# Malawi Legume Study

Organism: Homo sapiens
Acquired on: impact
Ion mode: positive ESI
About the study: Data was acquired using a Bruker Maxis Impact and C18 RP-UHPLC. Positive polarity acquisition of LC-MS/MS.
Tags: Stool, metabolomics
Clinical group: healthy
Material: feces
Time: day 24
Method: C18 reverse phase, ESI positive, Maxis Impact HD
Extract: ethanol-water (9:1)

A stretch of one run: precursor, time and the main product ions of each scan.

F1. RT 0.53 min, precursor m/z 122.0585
Large | 119.031, 122.059
Small | 91.051, 113.971, 120.022

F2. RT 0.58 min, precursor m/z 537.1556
Large | 236.049, 280.074, 281.079
Small | 237.059, 238.044, 278.066, 282.068, 320.941, 321.108, 323.034, 374.172, 415.008, 484.006, 498.400

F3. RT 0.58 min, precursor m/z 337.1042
Large | 117.061, 170.996, 184.031, 190.051, 214.940, 216.087, 234.990, 242.037, 254.032, 266.065, 296.174, 309.906, 310.385, 315.737

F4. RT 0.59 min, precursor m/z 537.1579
Large | 236.047, 278.057, 280.073, 281.074
Small | 237.041, 238.046, 246.973, 277.071, 279.061, 280.267, 282.072, 327.087, 348.153, 443.327

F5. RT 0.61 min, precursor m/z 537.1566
Large | 236.048, 278.057, 280.074
Small | 202.984, 221.967, 237.048, 261.031, 279.068, 280.001, 281.079, 283.076, 299.975, 339.018, 386.023

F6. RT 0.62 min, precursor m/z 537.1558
Large | 236.050, 278.057, 280.073, 281.077
Small | 237.059, 238.047, 279.065, 282.070, 283.057, 324.371, 398.998, 495.438

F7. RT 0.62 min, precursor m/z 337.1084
Large | 217.084, 337.107
Small | 148.053, 170.994, 196.921, 198.102, 205.125, 234.063, 257.129, 257.229, 269.963, 275.955, 294.235, 322.065

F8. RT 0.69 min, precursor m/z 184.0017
Large | 97.970, 113.967, 115.988, 116.949, 131.975, 141.958, 144.996, 159.972, 160.044, 161.966, 166.052, 171.042, 177.979, 179.979

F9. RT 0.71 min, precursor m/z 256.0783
Large | 103.083, 108.042, 156.011, 256.075
Small | 85.066, 92.053, 101.070, 113.056, 157.015, 172.868, 214.063, 224.933, 249.171, 254.083

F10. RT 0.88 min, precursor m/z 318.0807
Large | 236.035, 254.038, 272.049, 273.048, 290.060, 293.026, 295.023, 295.061, 297.069, 311.036, 313.069, 314.077, 316.135
Small | 136.959

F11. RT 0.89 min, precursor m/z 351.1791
Large | 153.953, 188.941, 223.148, 297.156, 316.166, 351.184
Small | 169.097, 183.117, 186.920, 220.050, 271.178, 294.101, 332.209, 343.970

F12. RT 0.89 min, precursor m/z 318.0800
Large | 135.939, 140.996, 166.055, 171.956, 172.045, 188.038, 254.041, 271.987, 272.051, 277.051, 290.059, 293.034, 295.070, 311.043

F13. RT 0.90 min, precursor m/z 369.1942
Large | 81.071, 241.161, 243.219, 257.145, 279.134, 287.134, 287.171, 297.148, 315.160, 316.166, 333.169, 339.223, 351.180, 352.164

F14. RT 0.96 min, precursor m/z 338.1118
Large | 171.959, 175.074, 195.031, 217.029, 237.062, 264.081, 267.974, 272.053, 279.167, 290.052, 295.075, 296.058, 315.042, 327.092

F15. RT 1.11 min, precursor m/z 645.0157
Large | 320.206, 394.901, 403.784, 427.377, 450.927, 476.701, 485.920, 523.670, 538.377, 560.107, 614.311, 619.906, 624.197, 645.009

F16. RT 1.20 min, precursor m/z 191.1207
Large | 117.054, 121.967, 131.090, 132.072, 136.951, 144.007, 144.051, 167.980, 168.971, 172.045, 174.093, 187.009, 188.046, 191.118

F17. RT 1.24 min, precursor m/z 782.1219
Large | 144.081, 161.108, 431.923, 579.051, 622.020, 689.568
Small | 397.941, 529.298, 541.605, 553.115, 609.445, 613.538, 622.839, 696.121

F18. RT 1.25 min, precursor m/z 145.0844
Large | 77.025, 84.021, 102.972, 103.975, 117.070, 118.970, 122.021, 127.041, 142.036, 145.086

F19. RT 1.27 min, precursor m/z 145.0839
Large | 84.962, 99.044, 104.012, 110.016, 116.973, 117.060, 122.003, 122.021, 123.050, 127.040, 134.014, 135.008, 142.988, 145.084

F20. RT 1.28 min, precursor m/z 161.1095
Large | 144.080, 145.090, 161.109
Small | 74.956, 74.976, 96.983, 115.050, 116.962, 117.071, 134.954, 145.066, 149.021, 155.006, 158.049

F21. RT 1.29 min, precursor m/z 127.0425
Large | 84.960, 127.040
Small | 81.032, 82.067, 85.968, 102.969, 102.990, 108.043, 109.031, 116.965, 120.970, 124.030

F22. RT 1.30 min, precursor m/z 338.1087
Large | 137.004, 144.108, 246.275, 254.932, 261.045, 262.002, 275.900, 284.958, 293.118, 300.971, 301.101, 313.204, 315.876, 338.109

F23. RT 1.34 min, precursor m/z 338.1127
Large | 137.131, 158.063, 212.996, 255.035, 287.049, 290.884, 291.760, 292.973, 316.875, 324.924, 327.102, 329.201, 333.176, 334.132

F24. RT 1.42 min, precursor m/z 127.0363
Large | 84.960, 102.974, 127.040
Small | 85.964, 97.990, 112.976, 120.972

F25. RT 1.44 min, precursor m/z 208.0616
Large | 162.057, 163.062, 208.063
Small | 134.062, 138.059, 144.044, 175.121, 185.996, 186.026, 186.087, 186.949, 193.132, 194.048, 197.085

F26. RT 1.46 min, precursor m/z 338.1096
Large | 109.105, 214.916, 219.065, 235.891, 244.948, 271.148, 278.054, 290.936, 293.939, 298.883, 302.155, 317.006, 331.214, 338.110

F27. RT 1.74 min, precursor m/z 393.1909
Large | 143.083, 177.012, 183.118, 192.045, 203.099, 231.082, 249.125, 302.020, 316.014, 345.080, 348.166, 354.902, 375.173, 377.054

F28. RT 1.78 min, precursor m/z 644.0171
Large | 223.076, 371.968, 393.672, 408.954, 428.195, 453.061, 491.993, 506.343, 509.880, 559.169, 640.998, 644.016
Small | 532.283, 559.112

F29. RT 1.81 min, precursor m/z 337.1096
Large | 123.059, 151.005, 204.861, 209.143, 235.157, 236.156, 241.106, 284.114, 295.334, 299.165, 317.194, 320.188, 331.221, 335.185

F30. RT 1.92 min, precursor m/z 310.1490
Large | 123.083, 146.024, 243.976, 310.151
Small | 84.081, 85.084, 120.046, 195.976, 237.115, 245.146, 247.097, 249.067, 281.043, 297.048

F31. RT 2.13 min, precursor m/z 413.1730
Large | 161.062, 187.038, 223.076, 263.188, 281.091, 286.106, 347.194, 368.164, 369.182, 370.886, 384.004, 407.208, 411.159, 413.177

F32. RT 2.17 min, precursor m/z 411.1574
Large | 83.057, 187.039, 295.063, 295.120, 296.063, 307.117, 325.135, 343.146, 361.154, 371.148, 384.166, 389.149, 394.140, 411.160

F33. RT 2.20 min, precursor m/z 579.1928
Large | 293.015, 294.018, 295.011
Small | 309.166, 311.027, 334.040

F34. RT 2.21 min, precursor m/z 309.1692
Large | 309.170
Small | 85.066, 125.057, 152.984, 155.001, 180.998, 201.013, 218.044, 219.072, 271.009, 275.140, 286.108, 290.984, 306.013

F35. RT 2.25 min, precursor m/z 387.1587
Large | 363.011, 387.159
Small | 87.089, 111.032, 115.094, 124.042, 156.011, 176.055, 221.025, 303.086, 328.889, 351.862, 371.131, 385.168

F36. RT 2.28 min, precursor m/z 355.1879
Large | 229.052, 296.181, 355.188
Small | 141.108, 150.038, 169.100, 193.044, 205.128, 213.070, 224.145, 225.177, 231.056, 254.065, 331.226

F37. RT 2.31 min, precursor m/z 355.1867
Large | 83.049, 181.071, 261.739, 263.115, 310.116, 329.081, 355.188
Small | 223.028, 244.065, 255.099, 265.011, 300.090, 322.050, 339.086

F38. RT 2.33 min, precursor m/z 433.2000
Large | 416.164, 433.198
Small | 98.064, 123.043, 141.068, 187.152, 188.072, 257.079, 294.130, 315.093, 343.210, 372.164, 393.034, 423.692

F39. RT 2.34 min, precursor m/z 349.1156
Large | 87.102, 167.085, 186.053, 187.048, 211.111, 220.028, 227.105, 239.043, 257.116, 283.131, 301.093, 301.147, 347.081, 347.150

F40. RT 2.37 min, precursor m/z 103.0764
Large | 75.046, 88.025, 103.076
Small | 79.020, 93.052

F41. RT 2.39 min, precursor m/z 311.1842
Large | 303.115, 311.187
Small | 133.032, 142.106, 186.929, 203.190, 223.075, 251.068, 280.108, 285.108, 286.066, 293.177, 309.116, 309.133

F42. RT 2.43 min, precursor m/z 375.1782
Large | 86.094, 193.013, 211.048, 239.073, 345.162, 361.660, 375.178
Small | 84.085, 202.890, 215.143, 252.084, 333.149, 337.774, 364.187

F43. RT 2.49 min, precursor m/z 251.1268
Large | 251.126
Small | 93.070, 152.063, 153.067, 195.136, 196.061, 203.028, 211.086, 223.133, 227.015, 227.096, 232.105, 233.158, 241.133

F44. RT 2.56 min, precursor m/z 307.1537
Large | 307.155
Small | 121.065, 201.085, 244.069, 255.141, 259.206, 261.144, 268.736, 271.082, 283.087, 285.101, 286.123, 301.095, 305.169

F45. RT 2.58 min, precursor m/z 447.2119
Large | 89.110, 211.077, 239.069, 253.086, 271.097, 297.078, 313.107, 428.184, 429.122, 445.204, 447.212
Small | 224.065, 332.124, 440.804

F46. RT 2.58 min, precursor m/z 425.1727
Large | 140.070, 201.055, 237.092, 251.038, 295.099, 309.069, 310.085, 327.973, 346.009, 352.115, 359.157, 405.108, 408.149, 425.171

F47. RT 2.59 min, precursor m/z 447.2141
Large | 89.110, 271.096, 297.076, 313.106, 357.098, 445.199, 447.214
Small | 123.044, 161.062, 240.079, 298.074, 314.083, 331.118, 430.194

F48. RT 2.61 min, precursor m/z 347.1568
Large | 179.093, 179.130, 196.085, 211.104, 237.126, 239.142, 255.139, 273.127, 291.042, 301.148, 311.098, 319.155, 329.135, 347.156

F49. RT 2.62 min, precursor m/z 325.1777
Large | 126.091, 136.077, 164.073, 165.076, 182.052, 182.083, 183.085
Small | 106.130, 134.109, 137.064, 156.012, 184.089, 210.999, 235.117

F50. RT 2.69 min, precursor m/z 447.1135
Large | 229.038, 329.071, 330.077
Small | 131.020, 169.020, 193.018, 211.033, 211.187, 261.146, 285.076, 286.124, 347.079, 394.162, 445.200

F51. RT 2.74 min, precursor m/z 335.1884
Large | 109.067, 119.088, 123.050, 129.102, 137.087, 166.085, 205.103, 270.124, 272.173, 296.049, 299.158, 299.189, 317.161, 318.182

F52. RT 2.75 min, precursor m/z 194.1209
Large | 107.089, 135.046, 142.037, 146.067, 173.020, 194.121
Small | 107.052, 124.079, 128.067, 153.069, 169.958, 175.062, 177.120, 183.075

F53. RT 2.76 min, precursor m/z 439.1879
Large | 201.055, 256.057, 280.073, 291.063, 295.083, 323.100, 341.115, 416.001, 422.157, 439.192
Small | 149.061, 285.070, 324.134, 437.201

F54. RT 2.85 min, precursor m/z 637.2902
Large | 166.075, 242.097, 255.112, 287.152, 292.120, 315.135, 316.135, 344.106, 384.195, 401.125, 565.955, 619.270, 619.304, 637.285

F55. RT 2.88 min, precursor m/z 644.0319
Large | 163.036, 238.040, 268.062, 321.085, 321.186, 339.129, 381.129, 451.663, 518.042, 548.997, 585.317, 595.344, 605.174, 624.241

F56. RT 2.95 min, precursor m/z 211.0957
Large | 126.086, 151.039, 153.069, 176.124, 186.967, 190.039, 191.043, 199.080, 207.084, 211.096
Small | 125.988, 165.126, 166.992, 185.074

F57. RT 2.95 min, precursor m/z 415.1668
Large | 183.034, 191.046, 209.049, 227.061, 245.068, 263.084, 264.086, 285.038, 373.087, 415.161
Small | 111.082, 228.044, 251.092, 274.128

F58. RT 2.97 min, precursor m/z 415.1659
Large | 185.957, 217.085, 227.058, 228.063, 245.073, 257.081, 263.091, 264.088, 283.126, 284.116, 343.086, 373.099, 395.148, 413.290

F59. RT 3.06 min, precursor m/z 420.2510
Large | 181.048, 194.104, 205.056, 258.162, 322.786, 420.248
Small | 132.101, 190.099, 281.034, 307.053, 343.955, 356.749, 366.975, 378.112

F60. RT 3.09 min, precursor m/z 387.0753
Large | 184.134, 192.127, 227.223, 269.016, 303.038, 315.056, 332.190, 350.193, 367.225, 368.115, 368.192, 369.072, 385.242, 387.076

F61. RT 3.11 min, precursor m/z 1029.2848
Large | 343.088, 369.065, 387.076, 388.078, 699.174, 700.175
Small | 325.074, 344.090, 370.070, 389.076, 391.069, 405.083, 701.179, 703.159

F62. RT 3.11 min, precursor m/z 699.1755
Large | 343.086, 369.066, 387.077, 388.083, 699.176
Small | 267.053, 317.108, 325.075, 341.071, 344.085, 351.058, 370.065, 389.085, 405.090

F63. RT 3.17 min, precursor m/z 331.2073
Large | 149.061, 181.063, 249.098, 253.085, 267.099, 268.103, 271.098, 287.165, 295.100, 313.103, 315.172, 331.210
Small | 125.132, 329.197

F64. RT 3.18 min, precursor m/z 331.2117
Large | 149.065, 179.095, 200.150, 207.083, 221.101, 225.091, 249.092, 250.094, 253.087, 267.096, 277.059, 295.094, 329.194, 331.211

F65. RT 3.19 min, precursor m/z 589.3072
Large | 95.053, 586.312, 586.803, 589.314
Small | 177.118, 216.151, 283.167, 339.167, 354.135, 393.966, 394.022, 419.308, 444.923, 458.110

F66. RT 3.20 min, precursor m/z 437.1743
Large | 144.075, 186.923, 290.087, 349.065, 378.096, 379.102, 391.711, 420.147, 428.685, 437.177
Small | 117.073, 155.052, 339.082, 397.009

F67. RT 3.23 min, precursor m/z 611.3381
Large | 133.088, 305.047, 487.263, 507.233, 608.326, 608.819, 609.324, 611.331
Small | 89.056, 147.119, 189.052, 287.065, 398.381, 496.119

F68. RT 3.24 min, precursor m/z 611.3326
Large | 344.176, 345.192, 470.271, 486.258, 487.260, 608.318, 609.327, 609.376, 611.330
Small | 126.090, 153.054, 327.112, 592.345, 608.826

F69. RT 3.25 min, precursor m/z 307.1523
Large | 160.077, 187.104, 209.071, 230.118, 272.133, 289.157, 290.155
Small | 122.061, 150.058, 168.069, 191.064, 244.138, 262.151, 291.147

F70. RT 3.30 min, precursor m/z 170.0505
Large | 105.071, 106.074, 170.051
Small | 86.022, 91.054, 107.084, 117.002, 128.031, 130.098, 133.927, 134.068, 135.118, 151.829, 157.036

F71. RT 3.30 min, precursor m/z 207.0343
Large | 158.991, 176.035, 189.029, 190.049, 194.047, 207.035
Small | 93.069, 116.997, 119.090, 177.022, 183.031, 186.101, 189.060, 197.086

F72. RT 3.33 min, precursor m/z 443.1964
Large | 241.079, 259.088, 277.096, 443.195
Small | 167.041, 185.054, 203.058, 223.069, 229.075, 247.091, 260.094, 269.077, 278.098, 403.117

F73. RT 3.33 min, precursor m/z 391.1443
Large | 127.156, 185.051, 223.067, 241.081, 259.086, 277.096, 282.109, 295.105, 391.142
Small | 194.117, 203.064, 256.113, 277.043, 278.105

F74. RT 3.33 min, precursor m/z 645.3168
Large | 259.087, 277.098, 278.099, 443.197, 444.199
Small | 223.068, 241.080, 242.078, 259.058, 279.098, 445.205, 461.205, 475.140, 567.064

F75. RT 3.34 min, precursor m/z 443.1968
Large | 140.076, 185.049, 213.077, 241.072, 259.088, 277.099, 278.110, 443.194
Small | 185.096, 199.030, 217.122, 223.069, 341.221, 359.133

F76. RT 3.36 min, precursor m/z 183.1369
Large | 136.075, 137.084, 156.138, 159.971, 164.071, 165.071, 183.137
Small | 79.040, 81.070, 111.121, 122.098, 156.119, 157.113, 158.983

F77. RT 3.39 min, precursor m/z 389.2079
Large | 128.967, 178.086, 271.205, 387.236, 389.205
Small | 119.089, 205.042, 205.075, 206.108, 209.136, 277.089, 287.095, 296.044, 342.990

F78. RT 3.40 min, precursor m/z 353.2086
Large | 136.076, 164.073, 182.083
Small | 138.090, 140.071, 165.073, 168.100, 183.085

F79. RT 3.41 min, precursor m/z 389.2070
Large | 131.088, 205.075, 238.041, 244.103, 246.116, 344.195, 389.209
Small | 204.958, 280.117, 289.151, 337.387, 343.048, 371.082, 372.144

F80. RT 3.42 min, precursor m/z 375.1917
Large | 232.097, 333.149, 375.191
Small | 111.053, 137.131, 177.053, 180.102, 181.086, 191.141, 203.130, 236.098, 256.230, 261.087, 369.786

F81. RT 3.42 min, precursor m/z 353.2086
Large | 136.075, 164.071, 182.083
Small | 140.993, 165.083, 182.018, 182.137, 183.084, 194.039, 211.753, 226.062, 281.046, 332.040, 332.211

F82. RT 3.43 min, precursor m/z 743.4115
Large | 371.186, 385.176, 456.127, 505.551, 533.540, 567.729, 568.189, 577.028, 609.130, 740.393, 740.907, 741.411, 743.402
Small | 96.081

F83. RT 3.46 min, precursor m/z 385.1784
Large | 255.120, 367.130, 383.170, 385.181
Small | 86.100, 183.063, 209.870, 215.064, 224.075, 243.152, 316.196, 318.135, 326.139, 332.144

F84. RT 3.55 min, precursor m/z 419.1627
Large | 126.092, 133.991, 136.079, 149.019, 254.075, 289.102, 294.037, 295.145, 314.905, 316.152, 352.155, 372.047, 419.162
Small | 156.079

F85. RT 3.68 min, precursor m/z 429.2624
Large | 190.042, 406.249, 429.266
Small | 129.092, 135.080, 136.103, 204.106, 216.139, 229.174, 246.988, 251.129, 369.675, 411.155, 415.349

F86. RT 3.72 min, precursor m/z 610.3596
Large | 168.103, 180.104, 294.197, 325.071, 342.125, 343.091, 343.160, 610.364
Small | 105.073, 222.945, 292.164, 301.164, 317.151, 429.094

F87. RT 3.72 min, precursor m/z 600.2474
Large | 166.091, 180.107, 181.101, 285.159, 345.180, 346.184, 347.185, 471.271, 472.272, 597.311, 597.357, 598.356, 598.397, 600.252

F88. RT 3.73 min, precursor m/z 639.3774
Large | 285.163, 289.156, 301.158, 343.168, 344.175, 345.174, 468.251, 469.253, 593.337, 594.343, 639.382
Small | 333.137, 467.239, 595.338

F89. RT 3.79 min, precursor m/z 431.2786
Large | 193.027, 355.268, 431.280
Small | 137.046, 166.082, 168.983, 202.082, 227.181, 263.116, 278.172, 366.675, 382.134, 398.006, 412.173

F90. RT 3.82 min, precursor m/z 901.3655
Large | 285.135, 370.979, 595.211, 596.210, 627.180, 675.589, 762.160, 886.320, 901.368
Small | 145.097, 447.229, 462.470, 487.193, 622.029

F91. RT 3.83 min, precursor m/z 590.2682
Large | 180.104, 210.114, 212.132, 225.142, 272.012, 285.166, 299.183, 303.169, 335.193, 343.172, 344.172, 345.181, 470.266, 473.157
